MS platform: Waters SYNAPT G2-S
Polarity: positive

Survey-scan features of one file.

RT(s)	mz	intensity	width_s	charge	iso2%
1173	1132.293	6.1e2	9	-	-
1173	286.309	5.5e2	3	-	-
1174	460.476	5.7e2	3	-	-
1174	551.622	7.9e2	9	-	-
1174	332.372	4.7e2	4	-	-
1174	539.157	4.8e2	30	-	-
1174	762.196	7.7e2	7	1	-
1174	280.093	5.7e2	6	-	-
1174	183.191	4.6e2	13	-	-
1176	949.275	7.1e2	5	-	-
1176	1021.288	6.7e2	6	1	65
1176	614.173	6.2e2	11	-	-
1176	837.220	4.2e2	15	-	-
1177	614.167	7.2e2	10	-	-
1177	1058.286	7.4e2	10	-	-
1177	111.090	6.5e2	20	-	-
1177	710.200	5.2e2	7	-	-
1177	542.562	5.0e2	6	-	-
1177	689.191	4.7e2	10	-	-
1177	376.352	4.5e2	6	-	-
1177	544.898	4.5e2	8	-	-
1181	332.962	5.2e2	10	-	-
1181	332.999	4.4e2	9	-	-
1185	516.234	7.2e2	24	-	-
1185	948.270	6.2e2	6	-	-
1185	949.270	7.1e2	3	-	-
1185	873.246	4.4e2	1	-	-
1185	947.270	5.8e2	2	-	-
1185	346.304	5.5e2	27	-	-
1186	1132.291	6.7e2	3	-	-
1186	355.062	8.2e2	4	1	-
1186	614.170	6.0e2	6	-	-
1186	1058.274	5.1e2	11	-	-
1193	332.299	4.6e2	15	-	-
1193	835.233	8.1e2	9	-	-
1193	948.280	5.1e2	3	-	-
1194	333.015	4.7e2	5	-	-
1195	875.243	6.2e2	1	-	-
1195	688.197	5.9e2	5	-	-
1195	516.236	4.4e2	10	-	-
1195	332.977	5.0e2	3	-	-
1195	170.126	4.6e2	1	-	-
1196	873.253	7.7e2	11	-	-
1196	835.213	5.4e2	3	-	-
1196	333.030	4.7e2	3	-	-
1196	117.953	5.4e2	14	-	-
1196	530.521	4.7e2	32	-	-
1197	402.403	7.2e2	10	-	-
1197	762.197	6.9e2	4	-	-
1199	710.196	6.1e2	6	-	-
1199	1058.283	6.6e2	14	-	-
1199	332.977	4.3e2	10	-	-
1199	332.296	4.5e2	7	-	-
1199	183.191	4.5e2	19	-	-
1199	1130.316	5.4e2	4	-	-
1199	753.226	5.3e2	11	-	-
1200	874.250	7.3e2	5	-	-
1200	875.254	6.9e2	4	-	-
1200	948.271	6.2e2	4	-	-
1200	516.235	8.1e2	7	1	-
1201	332.962	5.3e2	6	-	-
1201	1021.290	4.2e2	7	1	76
1203	983.248	8.5e2	5	-	-
1203	949.272	4.5e2	8	-	-
1205	286.305	4.6e2	8	-	-
1205	332.299	4.2e2	10	-	-
1205	1132.294	4.8e2	15	-	-
1209	335.338	6.8e2	4	-	-
1209	614.171	6.4e2	15	-	-
1209	551.628	5.4e2	4	-	-
1209	710.190	4.3e2	2	-	-
1210	111.090	7.6e2	5	-	-
1210	985.258	4.9e2	20	-	-
1210	240.228	8.2e2	33	-	-
1210	874.255	5.4e2	8	-	-
1212	346.304	5.1e2	27	-	-
1213	910.229	6.1e2	7	-	-
1213	269.299	4.5e2	6	-	-
1213	343.290	4.2e2	23	-	-
1216	1129.283	7.5e2	7	-	-
1216	948.274	5.0e2	9	-	-
1217	149.024	6.0e2	13	-	-
1218	538.162	8.2e2	6	-	-
1219	332.930	6.1e2	2	-	-
1220	763.201	5.5e2	14	-	-
1225	286.306	5.9e2	3	-	-
1225	96.920	5.3e2	17	-	-
1226	1133.290	4.9e2	5	-	-
1226	149.024	5.2e2	2	-	-
1226	340.705	5.0e2	7	-	-
1226	154.084	4.6e2	10	-	-
1226	911.245	4.5e2	23	-	-
1226	124.085	4.7e2	11	-	-
1226	571.590	5.1e2	20	-	-
1226	542.555	4.9e2	8	-	-
1226	516.529	7.1e2	6	-	-
1233	1129.311	7.1e2	6	-	-
1235	1059.274	5.6e2	2	-	-
1236	948.268	4.7e2	8	-	-
1236	253.114	4.4e2	15	-	-
1236	539.154	6.5e2	3	-	-
1236	332.963	4.6e2	11	-	-
1236	503.098	4.9e2	10	-	-
1236	528.504	4.3e2	19	-	-
1236	596.190	4.2e2	3	-	-
1236	763.204	5.8e2	2	-	-
1236	429.082	5.2e2	7	-	-
1237	516.230	5.4e2	2	-	-
1238	985.254	5.1e2	11	-	-
1238	96.921	4.4e2	13	-	-
1238	947.267	5.8e2	6	1	-
1239	753.228	4.5e2	15	-	-
1240	422.464	4.7e2	9	-	-
1240	837.227	4.4e2	15	-	-
1241	488.504	4.6e2	21	-	-
1244	124.085	5.4e2	9	-	-
1246	570.595	4.7e2	10	-	-
1249	503.099	5.2e2	3	-	-
1252	117.953	8.4e2	44	-	-
1252	253.114	5.5e2	5	-	-
1252	415.030	4.7e2	54	-	-
1253	111.090	6.3e2	13	-	-
1253	268.259	4.8e2	10	-	-
1256	948.269	8.6e2	7	-	-
1256	947.272	7.6e2	7	-	-
1256	202.177	6.2e2	9	-	-
1256	874.255	5.9e2	22	-	-
1257	332.915	4.7e2	8	-	-
1259	460.471	8.0e2	32	-	-
1259	97.990	5.9e2	7	-	-
1260	286.306	4.9e2	6	-	-
1260	721.490	4.4e2	10	-	-
1260	356.064	4.3e2	17	-	-
1260	570.593	5.2e2	12	-	-
1261	910.233	7.1e2	5	-	-
1263	415.033	4.2e2	6	-	-
1263	984.253	8.2e2	6	-	-
1263	614.180	4.9e2	4	-	-
1263	753.221	4.5e2	6	-	-
1264	182.078	5.0e2	5	-	-
1264	332.920	4.4e2	5	-	-
1265	710.194	6.7e2	13	-	-
1265	911.243	4.6e2	10	-	-
1265	332.297	4.4e2	4	-	-
1265	170.126	4.7e2	10	-	-
1265	324.731	4.5e2	6	-	-
1265	269.096	7.0e2	1	-	-
1265	215.253	5.4e2	25	-	-
1265	76.927	4.9e2	9	-	-
1265	911.228	4.6e2	5	1	-
1265	80.947	5.8e2	18	-	-
1269	346.340	4.9e2	9	-	-
1270	332.299	5.0e2	8	1	-
1271	614.171	5.4e2	10	-	-
1271	530.519	4.5e2	12	-	-
1273	332.984	4.6e2	15	-	-
1274	460.473	6.2e2	7	-	-
1275	753.225	4.4e2	5	-	-
1275	332.989	4.3e2	4	-	-
1275	183.191	4.2e2	31	-	-
1275	947.270	5.8e2	1	-	-
1275	202.176	5.0e2	8	-	-
1275	332.996	4.4e2	7	-	-
1275	763.205	4.7e2	14	-	-
1275	346.304	5.3e2	6	-	-
1278	984.274	4.3e2	9	-	-
1279	516.238	5.9e2	7	-	-
1279	388.389	5.7e2	8	-	-
1279	170.127	4.5e2	6	-	-
1282	949.262	7.9e2	6	-	-
1282	948.267	7.2e2	6	-	-
1282	232.917	4.8e2	7	-	-
1282	1021.287	4.6e2	7	-	-
1285	516.233	6.1e2	2	-	-
1285	614.167	4.3e2	9	-	-
1286	766.255	4.4e2	10	-	-
1286	280.092	6.5e2	13	-	-
1286	269.095	7.9e2	4	-	-
1286	332.976	4.5e2	5	-	-
1286	332.948	4.5e2	5	-	-
1288	332.878	5.0e2	3	-	-
1288	356.679	4.8e2	6	-	-
1289	96.921	7.0e2	9	-	-
1289	985.264	5.0e2	44	-	-
1289	332.988	4.7e2	8	-	-
1291	948.278	4.8e2	10	-	-
1291	440.205	4.3e2	26	-	-
1292	374.335	4.6e2	6	-	-
1292	253.117	4.3e2	11	-	-
1292	114.892	8.7e2	43	-	-
1292	343.290	4.3e2	8	-	-
1292	99.978	4.2e2	11	-	-
1292	837.229	4.2e2	8	-	-
1292	269.096	6.9e2	10	-	-
1298	836.214	6.2e2	10	-	-
1299	340.706	5.2e2	6	-	-
1299	232.915	4.4e2	3	-	-
1299	1058.266	8.2e2	12	-	-
1299	327.377	6.8e2	6	-	-
1299	753.220	4.3e2	4	-	-
1300	355.067	5.5e2	3	-	-
1301	753.233	4.4e2	3	-	-
1301	346.304	5.1e2	11	-	-
1301	516.234	6.4e2	32	-	-
1301	366.403	4.2e2	6	-	-
1302	1132.309	6.4e2	5	-	-
1302	710.195	6.3e2	22	-	-
1302	943.295	4.3e2	17	-	-
1304	911.243	4.8e2	14	-	-
1305	689.186	5.2e2	4	-	-
1305	488.502	7.8e2	11	-	-
1305	688.181	4.8e2	8	-	-
1305	333.028	4.5e2	13	-	-
1305	341.013	6.3e2	8	-	-
1305	415.029	4.4e2	7	-	-
1307	503.100	4.6e2	13	-	-
1311	985.264	4.2e2	10	-	-
1311	874.251	5.9e2	6	-	-
1311	837.222	4.5e2	6	-	-
1314	202.177	5.2e2	34	-	-
1315	835.215	7.4e2	5	-	-
1316	762.196	5.3e2	8	-	-
1317	332.962	5.3e2	11	-	-
1319	154.084	5.1e2	6	-	-
1319	333.034	4.2e2	9	-	-
1320	910.237	8.0e2	7	-	-
1320	753.223	4.7e2	25	-	-
1320	875.248	4.5e2	6	-	-
1322	335.336	8.1e2	51	-	-
1322	949.268	4.3e2	10	-	-
1323	286.306	5.8e2	11	-	-
1323	1058.292	4.7e2	10	-	-
1323	766.258	4.7e2	14	-	-
1325	402.403	8.2e2	15	1	-
1325	948.274	4.7e2	4	-	-
1327	253.113	5.1e2	4	-	-
1327	836.232	8.4e2	4	-	-
1327	985.259	5.4e2	10	-	-
1329	208.873	6.0e2	13	-	-
1329	215.253	5.1e2	12	-	-
1329	270.311	5.0e2	4	-	-
1329	182.079	4.7e2	5	-	-
1329	332.290	4.4e2	5	-	-
1329	1058.288	7.4e2	5	-	-
1329	1059.274	6.1e2	14	-	-
1330	374.336	4.8e2	8	-	-
1331	539.154	4.3e2	14	-	-
1332	332.985	4.9e2	10	-	-
1332	614.472	4.3e2	7	-	-
1332	371.093	5.2e2	3	-	-
1332	763.198	5.9e2	3	-	-
1332	949.273	5.4e2	1	1	-
1332	614.175	5.1e2	6	-	-
1332	286.306	4.5e2	23	-	-
1333	429.082	6.2e2	18	1	-
1333	149.023	6.2e2	18	-	-
1337	874.254	4.6e2	16	-	-
1339	911.237	4.4e2	16	-	-
1339	376.351	5.5e2	9	-	-
1339	333.019	5.0e2	8	-	-
1340	333.046	4.7e2	15	-	-
1342	710.189	5.0e2	5	-	-
1343	269.095	5.8e2	9	-	-
1343	837.219	4.6e2	14	-	-
1343	542.553	4.5e2	8	-	-
1345	1131.287	7.6e2	6	-	-
1345	327.376	5.5e2	8	-	-
1345	202.177	5.9e2	1	-	-
1345	183.191	4.7e2	1	-	-
1345	516.233	7.7e2	10	-	-
1345	753.226	4.4e2	16	-	-
1345	232.917	5.3e2	37	-	-
1345	346.304	4.9e2	8	-	-
1346	1132.292	8.6e2	37	-	-
1346	440.206	4.8e2	2	-	-
1346	117.954	4.5e2	6	-	-
1348	875.255	8.3e2	6	-	-
1348	873.250	7.3e2	8	1	-
1350	332.936	4.7e2	7	-	-
1352	1132.294	8.4e2	10	-	-
1352	182.079	4.8e2	9	-	-
1352	327.374	4.6e2	4	-	-
1353	111.090	6.7e2	13	-	-
1355	515.227	4.9e2	16	-	-
1355	551.623	7.9e2	34	-	-
1355	460.476	4.5e2	7	-	-
1356	763.206	5.3e2	10	-	-
1356	1130.281	7.4e2	9	-	-
1356	753.230	4.7e2	3	-	-
1356	332.297	4.4e2	13	-	-
1358	253.115	4.2e2	10	-	-
1358	376.351	5.8e2	11	-	-
1358	158.010	5.4e2	10	-	-
1360	984.273	4.3e2	7	-	-
1360	571.591	4.2e2	13	-	-
1361	948.271	8.3e2	10	1	-
1361	874.254	8.1e2	9	-	-
1361	875.255	7.4e2	7	1	-
1361	1021.284	4.7e2	7	1	91
1365	1131.279	5.0e2	2	-	-
1365	333.046	4.3e2	12	-	-
1365	614.176	4.2e2	2	-	-
1365	985.252	4.2e2	10	1	-
1365	538.158	5.5e2	7	-	-
1365	356.065	5.0e2	12	-	-
1365	170.127	4.4e2	11	-	-
1365	364.317	4.3e2	13	-	-
1366	149.024	7.5e2	15	-	-
1366	528.504	4.3e2	7	-	-
1366	949.265	5.3e2	12	-	-
1366	614.168	4.2e2	6	-	-
1367	215.253	5.2e2	5	-	-
1367	1132.306	6.2e2	4	-	-
1368	1057.291	8.2e2	4	-	-
1370	613.167	7.9e2	8	-	-
1370	402.401	6.6e2	10	-	-
1370	874.262	4.4e2	10	-	-
1371	355.066	7.4e2	6	-	-
1371	947.271	6.1e2	10	-	-
1371	614.172	4.3e2	12	-	-
1377	837.222	4.9e2	12	-	-
1378	762.220	6.0e2	4	-	-
1380	515.229	4.9e2	13	-	-
1381	402.402	7.7e2	3	-	-
1382	324.732	4.3e2	12	-	-
1383	363.368	4.2e2	3	-	-
1384	376.352	5.4e2	4	-	-
1384	947.274	5.2e2	7	-	-
1384	613.182	4.6e2	5	-	-
1384	268.260	4.2e2	23	-	-
1385	327.377	6.4e2	23	-	-
1388	948.272	8.5e2	6	-	-
1388	1022.293	4.6e2	10	1	-
1388	875.249	4.5e2	12	-	-
1389	332.297	4.4e2	13	-	-
1391	402.403	8.8e2	14	-	-
1391	182.079	4.7e2	12	-	-
1392	516.234	7.0e2	15	-	-
1393	763.208	5.7e2	14	-	-
1393	348.315	4.4e2	3	-	-
1394	327.374	4.9e2	6	-	-
1394	376.352	4.9e2	6	-	-
1395	158.010	5.3e2	12	-	-
1397	947.268	5.3e2	4	-	-
1397	332.969	5.0e2	4	-	-
1397	332.936	6.1e2	1	-	-
1397	873.254	5.9e2	4	-	-
1399	332.979	4.6e2	7	-	-
1399	332.928	4.6e2	11	-	-
1402	460.471	7.6e2	12	-	-
1405	911.241	5.8e2	9	-	-
1405	519.131	4.7e2	4	-	-
1405	1132.290	4.4e2	3	-	-
1405	332.921	4.3e2	18	-	-
1407	332.912	4.6e2	6	-	-
1407	1132.298	8.1e2	14	-	-
1408	269.096	6.3e2	5	-	-
1408	837.223	5.2e2	9	-	-
1408	538.154	8.6e2	29	-	-
1408	488.500	4.5e2	4	-	-
1408	415.031	4.2e2	4	-	-
1411	488.503	7.0e2	15	-	-
1412	460.473	6.6e2	5	-	-
1412	1131.284	6.1e2	6	-	-
1412	1059.275	5.5e2	9	-	-
1412	346.305	5.8e2	5	1	-
1415	333.026	4.7e2	6	-	-
1417	488.498	5.1e2	5	-	-
1417	332.897	4.6e2	6	-	-
1417	128.117	4.2e2	7	-	-
1419	333.076	4.3e2	11	-	-
1419	542.553	4.3e2	7	-	-
1421	516.239	5.6e2	7	-	-
1421	333.051	4.8e2	6	-	-
1422	873.251	4.9e2	16	-	-
1422	570.588	7.8e2	35	-	-
1422	1130.316	5.2e2	4	-	-
1424	440.205	5.2e2	3	-	-
1424	947.265	4.4e2	4	-	-
1424	910.228	6.7e2	7	-	-
1425	332.293	6.5e2	3	-	-
1425	763.208	5.9e2	6	-	-
1426	1058.275	8.3e2	40	-	-
1426	202.177	6.2e2	12	-	-
1432	422.464	5.7e2	9	-	-
1432	346.305	4.7e2	41	-	-
1432	947.272	4.4e2	8	1	-
1432	335.336	8.8e2	19	-	-
1432	515.227	5.7e2	19	-	-
1432	571.590	5.1e2	29	-	-
1432	528.505	4.5e2	3	-	-
1435	910.252	4.5e2	7	-	-
1438	753.223	5.4e2	10	-	-
1439	429.082	5.5e2	61	-	-
1441	1131.308	7.2e2	6	-	-
1443	149.025	5.8e2	7	-	-
1444	984.246	5.1e2	7	-	-
1445	335.334	6.5e2	3	-	-
1445	324.731	4.7e2	13	-	-
1445	985.256	5.5e2	3	-	-
